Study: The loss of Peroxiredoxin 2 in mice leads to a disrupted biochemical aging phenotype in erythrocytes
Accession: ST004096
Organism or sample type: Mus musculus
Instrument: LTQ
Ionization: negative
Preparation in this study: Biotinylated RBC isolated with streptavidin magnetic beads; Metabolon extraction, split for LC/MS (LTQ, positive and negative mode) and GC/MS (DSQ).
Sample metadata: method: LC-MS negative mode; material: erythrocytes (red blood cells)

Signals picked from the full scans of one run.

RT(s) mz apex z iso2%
307 495.4 1.6e3 - -
307 782.0 1.6e3 - -
307 625.8 1.5e3 - -
307 335.1 1.1e4 - -
307 820.3 6.6e3 - -
307 834.1 6.1e3 - -
307 336.2 5.4e3 - -
307 411.6 1.9e3 - -
307 774.0 1.8e3 - -
308 323.0 3.6e3 - -
308 260.2 3.1e3 - -
308 416.6 3.0e3 - -
308 605.5 1.8e3 - -
308 849.1 1.7e3 - -
308 869.2 1.6e3 - -
308 357.1 1.5e4 - -
308 313.1 1.1e4 - -
308 418.4 4.5e3 - -
308 808.2 2.6e3 - -
308 867.3 1.7e3 - -
308 372.1 9.9e3 - -
308 309.3 7.9e3 - -
308 414.5 2.9e3 - -
308 473.1 2.2e3 - -
308 885.1 1.8e3 - -
308 518.3 1.6e3 - -
308 835.4 1.6e3 - -
309 742.2 1.2e4 - -
309 292.2 9.4e3 - -
309 901.9 4.0e3 - -
309 861.0 1.9e3 - -
309 546.3 1.9e3 - -
309 480.5 1.8e3 - -
309 285.3 1.1e4 - -
309 392.7 4.3e3 - -
309 287.3 4.0e3 - -
309 822.2 3.4e3 - -
309 204.5 2.8e3 - -
310 818.1 1.6e4 - -
310 432.2 6.6e3 - -
310 417.6 4.9e3 - -
310 286.4 4.2e3 - -
310 424.0 3.6e3 - -
310 450.6 2.9e3 - -
310 791.3 1.9e3 - -
310 498.4 1.9e3 - -
310 596.1 1.6e3 - -
310 646.5 1.6e3 - -
310 842.2 1.6e3 - -
310 832.0 1.1e4 1 -
310 174.3 6.5e3 - -
310 340.4 4.7e3 - -
310 503.6 3.1e3 - -
310 443.4 3.0e3 - -
310 531.3 2.3e3 - -
310 726.3 2.2e3 - -
310 923.5 1.6e3 - -
310 557.1 1.5e3 - -
310 266.5 1.5e4 - -
310 291.3 1.2e4 - -
310 342.2 6.9e3 - -
310 362.1 5.1e3 - -
310 481.6 2.4e3 - -
310 530.3 2.3e3 - -
310 513.3 2.2e3 - -
310 496.4 2.1e3 - -
310 859.6 1.7e3 - -
311 379.2 1.5e4 - -
311 290.2 1.5e4 - -
311 265.3 6.6e3 - -
311 266.3 5.6e3 - -
311 450.2 3.2e3 - -
311 448.2 3.0e3 - -
311 872.5 2.9e3 - -
311 519.8 2.9e3 - -
311 541.6 2.6e3 - -
311 835.0 2.2e3 - -
311 565.7 1.9e3 - -
311 515.4 1.5e3 - -
311 263.3 7.9e3 - -
311 416.2 7.1e3 - -
311 304.4 3.8e3 - -
311 883.7 3.2e3 - -
311 431.1 3.2e3 - -
311 322.5 2.8e3 - -
311 658.1 2.6e3 - -
311 452.4 2.1e3 - -
312 355.3 1.2e4 - -
312 462.8 6.4e3 - -
312 884.1 5.3e3 - -
312 419.1 4.3e3 - -
312 443.0 3.9e3 - -
312 478.3 3.4e3 - -
312 467.3 2.7e3 - -
312 574.2 2.5e3 - -
312 463.5 1.6e4 - -
312 398.3 1.3e4 - -
312 446.6 1.1e4 - -
312 457.2 6.3e3 - -
312 426.5 5.2e3 - -
